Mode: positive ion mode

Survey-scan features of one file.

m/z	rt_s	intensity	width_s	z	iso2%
271.187	856	3.4e1	7	-	-
548.506	856	1.9e1	8	-	-
144.980	856	1.7e1	4	-	-
610.604	856	1.5e1	5	-	-
730.489	856	1.5e1	5	-	-
165.985	856	1.4e1	3	-	-
504.444	856	1.3e1	7	-	-
385.184	857	4.6e1	10	-	-
632.606	857	1.5e1	6	-	-
749.426	857	1.1e1	5	-	-
634.398	857	4.3e1	6	-	-
581.395	857	2.8e1	6	-	-
551.414	857	1.9e1	4	-	-
807.376	857	1.8e1	3	-	-
743.493	857	1.5e1	4	-	-
536.529	857	1.4e1	6	-	-
616.402	858	6.7e1	8	-	-
600.402	858	6.3e1	4	-	-
311.255	858	3.7e1	8	-	-
573.394	858	2.5e1	4	-	-
478.442	858	2.0e1	4	-	-
290.613	858	9.1e0	4	-	-
615.398	858	6.6e1	9	-	-
448.247	858	3.6e1	7	-	-
466.263	858	3.4e1	6	-	-
101.067	858	2.1e1	5	-	-
597.395	858	1.4e1	7	-	-
631.401	858	1.0e1	6	-	-
518.464	859	2.0e1	9	-	-
407.261	859	1.6e1	3	-	-
596.587	859	1.7e1	7	-	-
600.410	860	3.5e1	3	-	-
101.505	860	1.4e1	5	-	-
664.675	860	9.1e0	5	-	-
256.911	860	1.5e1	3	-	-
602.552	860	1.0e1	4	-	-
223.987	861	3.9e1	10	-	-
145.955	861	2.6e1	3	-	-
142.990	861	2.4e1	13	-	-
524.502	861	1.4e1	5	-	-
490.440	861	1.2e1	3	-	-
636.629	862	1.1e1	5	-	-
114.013	862	1.0e1	7	-	-
507.247	862	1.0e1	3	-	-
186.978	862	3.3e1	5	-	-
101.071	863	2.6e1	14	-	-
494.473	863	2.5e1	4	-	-
552.536	863	2.3e1	4	1	-
142.987	863	2.3e1	5	-	-
522.496	863	1.8e1	4	-	-
580.567	863	2.2e1	3	-	-
115.960	863	2.2e1	14	-	-
487.354	863	2.0e1	5	-	-
483.266	863	1.6e1	7	-	-
588.533	863	1.5e1	5	-	-
617.583	863	1.3e1	5	-	-
101.964	863	1.2e1	7	-	-
539.190	864	3.9e1	4	-	-
567.557	865	1.0e1	5	-	-
141.977	865	6.1e1	5	-	-
112.516	865	3.3e1	54	-	-
117.962	865	9.2e0	8	-	-
157.087	866	2.2e1	6	-	-
646.592	866	1.8e1	5	-	-
484.478	866	1.5e1	5	-	-
101.008	866	1.4e1	9	-	-
128.948	866	8.1e0	14	-	-
478.428	866	2.1e1	4	-	-
650.633	866	1.3e1	4	-	-
113.969	866	1.1e1	5	-	-
480.438	867	2.3e1	4	-	-
582.599	867	2.2e1	8	-	-
560.500	867	1.1e1	5	-	-
140.994	867	4.7e1	20	-	-
245.880	867	2.7e1	5	-	-
449.248	868	1.2e1	4	-	-
143.961	868	6.3e1	6	-	-
140.992	868	4.4e1	7	-	-
592.586	868	2.2e1	6	-	-
636.634	868	1.8e1	5	-	-
577.553	868	1.0e1	4	-	-
562.533	869	2.2e1	5	-	-
399.303	869	2.1e1	5	-	-
478.438	869	2.0e1	4	-	-
544.477	869	1.9e1	6	-	-
470.473	869	1.2e1	3	-	-
509.472	869	9.1e0	5	-	-
448.255	869	2.8e1	4	-	-
602.568	869	2.0e1	6	-	-
313.902	869	1.3e1	4	-	-
594.585	870	2.9e1	4	-	-
548.510	870	2.6e1	10	-	-
157.079	870	2.3e1	12	-	-
245.874	870	2.8e1	4	-	-
552.544	870	2.1e1	5	-	-
522.483	870	1.8e1	4	-	-
243.881	871	5.6e1	9	-	-
145.952	871	3.7e1	4	-	-
141.956	871	2.3e1	4	-	-
592.563	871	2.2e1	12	-	-
616.403	871	1.8e1	6	-	-
540.193	871	1.3e1	5	-	-
224.989	871	9.1e0	6	-	-
145.955	872	3.5e1	14	-	-
540.541	872	2.2e1	10	-	-
608.609	872	2.0e1	4	-	-
632.596	872	1.9e1	2	-	-
144.982	872	1.9e1	4	-	-
656.610	872	1.1e1	2	-	-
493.452	872	1.0e1	3	-	-
100.955	872	8.2e0	5	-	-
101.067	872	3.1e1	10	-	-
624.631	872	1.4e1	3	-	-
649.633	872	1.1e1	4	-	-
564.546	873	3.4e1	2	1	-
763.460	873	2.6e1	9	-	-
243.885	873	4.9e1	5	-	-
114.015	873	9.1e0	5	-	-
449.237	873	9.1e0	4	-	-
605.553	873	9.1e0	5	-	-
156.986	873	8.9e0	4	-	-
606.590	874	2.6e1	8	-	-
618.584	874	2.3e1	3	-	-
270.094	874	2.1e1	3	-	-
271.088	874	1.8e1	5	-	-
100.009	874	1.7e1	5	-	-
101.011	874	1.4e1	3	-	-
638.633	874	1.1e1	4	-	-
758.504	874	1.0e1	3	-	-
690.659	874	8.1e0	6	-	-
552.528	875	2.1e1	5	-	-
453.781	875	1.4e1	4	-	-
495.474	875	1.4e1	6	-	-
464.410	875	1.3e1	5	-	-
581.580	875	1.2e1	6	-	-
140.994	875	5.0e1	14	-	-
518.469	875	2.0e1	9	-	-
448.252	876	2.7e1	8	-	-
541.202	876	2.4e1	3	-	-
610.609	876	1.9e1	4	-	-
542.547	876	1.7e1	5	-	-
101.507	876	1.4e1	5	-	-
580.565	876	2.4e1	7	-	-
492.461	876	2.4e1	9	-	-
546.486	876	1.7e1	4	-	-
481.467	876	1.4e1	4	-	-
244.888	876	1.3e1	6	-	-
664.650	876	1.2e1	4	-	-
635.633	876	1.1e1	4	-	-
117.958	876	9.1e0	5	-	-
245.878	877	2.7e1	7	-	-
100.007	877	2.2e1	3	-	-
110.014	877	1.7e1	8	-	-
469.450	877	1.5e1	5	-	-
523.488	877	1.0e1	4	-	-
470.466	877	2.2e1	5	-	-
554.558	877	2.1e1	4	-	-
605.577	877	1.2e1	5	-	-
101.071	878	3.0e1	8	-	-
541.187	878	2.4e1	5	-	-
311.256	878	3.6e1	6	-	-
468.447	878	3.0e1	4	-	-
765.455	878	1.8e1	4	-	-
165.986	878	1.6e1	8	-	-
508.474	879	3.3e1	3	-	-
580.575	879	2.7e1	10	-	-
574.521	879	2.1e1	4	-	-
553.540	879	1.4e1	3	-	-
611.631	879	1.0e1	4	-	-
522.502	879	3.6e1	6	-	-
284.908	879	2.5e1	8	-	-
655.381	879	2.1e1	2	-	-
100.011	879	2.0e1	6	-	-
605.591	879	1.9e1	5	-	-
158.964	879	1.2e1	4	-	-
607.178	879	9.1e0	4	-	-
504.451	880	2.4e1	5	-	-
599.407	880	2.2e1	6	-	-
632.615	880	2.0e1	7	-	-
478.425	880	1.9e1	6	-	-
526.520	880	1.8e1	4	-	-
241.885	880	2.4e1	6	-	-
582.587	880	2.0e1	6	-	-
508.264	880	9.1e0	3	-	-
313.268	881	4.3e1	15	-	-
726.467	881	2.9e1	3	-	-
552.538	881	2.8e1	3	-	-
617.426	881	2.8e1	4	-	-
659.277	881	2.7e1	4	-	-
512.516	881	2.2e1	6	-	-
498.495	881	2.1e1	5	-	-
600.410	881	1.9e1	6	-	-
630.584	881	1.8e1	4	-	-
593.578	881	1.6e1	8	-	-
245.881	881	2.6e1	4	-	-
622.605	881	1.9e1	5	-	-
355.285	881	1.6e1	4	-	-
637.308	882	4.3e1	4	1	-
539.188	882	3.9e1	12	-	-
506.464	882	2.9e1	8	-	-
510.491	882	2.7e1	6	-	-
548.517	882	2.4e1	5	-	-
100.007	882	1.6e1	5	-	-
456.448	882	1.6e1	5	-	-
535.510	882	1.3e1	6	-	-
561.516	882	1.2e1	5	-	-
551.532	882	1.1e1	3	-	-
555.575	882	1.1e1	5	-	-
183.964	882	1.6e1	7	-	-
567.559	882	1.4e1	5	-	-
146.984	882	1.2e1	6	-	-
625.635	882	1.2e1	3	-	-
383.171	882	1.0e1	5	-	-
510.499	883	3.2e1	6	-	-
564.548	883	3.2e1	4	-	-
590.560	883	2.4e1	6	-	-
659.289	883	2.3e1	5	-	-
646.615	883	1.9e1	6	-	-
616.405	883	3.7e1	6	-	-
594.588	883	3.0e1	3	-	-
157.083	883	2.6e1	8	-	-
101.069	883	2.5e1	9	-	-
243.885	884	6.4e1	9	-	-
732.430	884	4.7e1	10	-	-
494.471	884	4.4e1	7	1	-
492.454	884	3.5e1	7	-	-
541.180	884	2.3e1	5	-	-
616.571	884	2.0e1	4	-	-
509.483	884	1.8e1	6	-	-
505.446	884	1.0e1	4	-	-
128.951	884	8.4e0	6	-	-
566.559	884	3.4e1	12	-	-
546.498	884	2.6e1	11	1	-
674.659	884	1.8e1	4	-	-
558.508	884	1.7e1	6	-	-
560.499	885	2.4e1	5	-	-
507.472	885	2.2e1	4	-	-
676.657	885	1.6e1	6	-	-
633.595	885	1.2e1	4	-	-
631.608	885	9.1e0	6	-	-
552.543	885	4.1e1	4	-	-
507.270	885	3.7e1	5	-	-
532.484	885	2.8e1	3	-	-
572.486	885	2.7e1	7	-	-
607.595	885	2.1e1	9	-	-
481.451	885	1.8e1	6	-	-
540.178	885	1.1e1	4	-	-
113.961	885	1.1e1	12	-	-
140.992	886	5.1e1	3	-	-
284.907	886	2.9e1	5	-	-
101.509	886	1.4e1	8	-	-
620.596	886	3.3e1	4	-	-
448.256	886	2.4e1	5	-	-
241.880	886	2.0e1	5	-	-
765.440	886	1.9e1	3	-	-
616.592	886	1.6e1	5	-	-
101.007	886	1.1e1	9	-	-
436.382	886	9.7e0	4	-	-
562.537	887	3.3e1	10	-	-
470.468	887	1.8e1	4	-	-
581.584	887	1.4e1	7	-	-
692.705	887	1.1e1	5	-	-
610.612	887	1.8e1	7	-	-
223.988	888	4.4e1	11	-	-
145.956	888	4.3e1	7	-	-
634.622	888	2.8e1	4	-	-
560.505	888	2.5e1	3	-	-
602.560	888	2.3e1	6	-	-
497.478	888	2.0e1	8	-	-
599.396	888	1.4e1	3	-	-
442.422	888	1.1e1	3	-	-
507.262	888	4.2e1	11	-	-
496.487	888	3.3e1	4	-	-
726.462	888	2.7e1	4	-	-
621.619	888	1.9e1	4	-	-
453.777	888	1.5e1	3	-	-
518.460	889	3.4e1	4	1	-
550.532	889	3.2e1	3	-	-
873.501	889	2.7e1	4	-	-
673.416	889	2.1e1	4	-	-
544.478	889	2.1e1	11	-	-
579.557	889	2.0e1	7	-	-
647.631	889	1.5e1	3	-	-
452.411	889	1.5e1	2	-	-
271.091	889	1.3e1	8	-	-
531.465	889	1.1e1	3	-	-
622.627	889	3.2e1	6	-	-
144.977	889	2.7e1	12	-	-
616.413	889	1.8e1	6	-	-
244.885	889	1.1e1	5	-	-
485.487	889	9.0e0	5	-	-
115.964	890	2.7e1	11	-	-
512.522	890	2.4e1	6	-	-
664.662	890	1.6e1	5	-	-
469.444	890	1.3e1	3	-	-
465.392	890	1.0e1	4	-	-
526.530	890	3.4e1	6	-	-
592.577	890	3.3e1	5	-	-
562.530	890	3.2e1	5	-	-
648.625	890	2.9e1	6	-	-
509.473	890	2.1e1	4	-	-
525.521	890	1.4e1	5	-	-
286.905	890	1.1e1	4	-	-
472.489	890	1.1e1	6	-	-
438.400	890	1.0e1	4	-	-
620.605	891	3.8e1	7	-	-
606.576	891	3.3e1	4	-	-
558.492	891	2.2e1	7	-	-
595.603	891	1.8e1	5	-	-
137.963	891	1.7e1	11	-	-
586.518	891	1.6e1	5	-	-
493.452	891	1.5e1	8	-	-
146.980	891	1.4e1	2	-	-
663.668	891	1.1e1	8	-	-
536.510	891	3.8e1	15	-	-
620.594	891	3.4e1	5	-	-
596.599	891	3.0e1	5	-	-
583.577	891	1.9e1	3	-	-
282.275	892	2.6e1	4	-	-
616.564	892	2.4e1	6	-	-
535.498	892	2.2e1	8	-	-
145.952	892	3.9e1	2	-	-
480.446	892	3.4e1	9	-	-
504.441	892	2.8e1	5	-	-
464.423	892	1.4e1	4	-	-
100.960	892	1.0e1	5	-	-
580.580	893	4.1e1	6	-	-
606.585	893	3.7e1	4	-	-
484.484	893	2.5e1	8	-	-
617.402	893	1.5e1	5	-	-
686.485	893	1.2e1	6	-	-
550.523	893	4.5e1	10	-	-
532.473	893	3.5e1	4	-	-
495.473	893	3.0e1	6	-	-
138.975	893	2.5e1	4	-	-
504.435	893	2.1e1	6	-	-
456.456	893	2.0e1	10	-	-
603.565	893	1.6e1	6	-	-
543.180	893	1.3e1	2	-	-
600.416	893	1.2e1	5	-	-
573.495	894	1.8e1	5	-	-
600.545	894	1.5e1	4	-	-
567.567	894	1.4e1	4	-	-
518.467	894	3.8e1	7	-	-
110.016	894	2.0e1	15	-	-
178.988	894	1.0e1	5	-	-
455.422	894	8.4e0	4	-	-
494.462	895	4.4e1	11	-	-
608.597	895	3.5e1	5	-	-
241.883	895	2.2e1	6	-	-
553.541	895	2.1e1	4	-	-
554.539	896	3.9e1	4	-	-
568.559	896	3.6e1	5	-	-
572.501	896	3.0e1	2	-	-
464.432	896	1.6e1	6	-	-
143.068	896	1.4e1	6	-	-
590.560	896	3.5e1	3	-	-
604.573	896	3.4e1	5	-	-
660.625	896	3.2e1	12	-	-
619.594	896	2.5e1	4	-	-
549.508	896	1.8e1	6	-	-
541.551	896	1.8e1	3	-	-
665.642	896	1.3e1	4	-	-
157.081	897	3.2e1	9	-	-
630.587	897	3.2e1	9	-	-
101.007	897	2.4e1	8	-	-
282.281	897	1.7e1	5	-	-
146.973	897	1.5e1	7	-	-
522.496	897	5.7e1	9	1	-
284.906	897	3.5e1	11	-	-
468.439	897	2.8e1	5	-	-
527.224	897	1.3e1	3	-	-
618.588	898	3.9e1	9	-	-
593.581	898	2.0e1	4	-	-
533.496	898	1.7e1	4	-	-
531.469	898	9.1e0	5	-	-
704.700	898	1.5e1	8	-	-
547.513	898	1.4e1	3	-	-
514.521	898	1.2e1	8	-	-
532.476	899	3.8e1	8	-	-
646.618	899	2.7e1	5	-	-
509.473	899	2.3e1	4	-	-
617.568	899	1.7e1	6	-	-
629.581	899	1.1e1	4	-	-
691.453	899	9.1e0	3	-	-
578.550	899	4.7e1	12	-	-
634.614	899	4.1e1	11	-	-
512.514	899	3.7e1	12	1	-
662.657	899	2.4e1	4	-	-
650.647	899	2.3e1	4	-	-
509.491	899	2.1e1	7	-	-
700.654	899	2.0e1	4	-	-
447.241	899	1.8e1	5	-	-
500.509	899	1.7e1	8	-	-
680.694	899	1.3e1	4	-	-
587.537	899	1.2e1	5	-	-
494.806	899	1.0e1	5	-	-
428.415	899	9.1e0	3	-	-
534.495	900	5.2e1	8	-	-
546.494	900	3.6e1	10	-	-
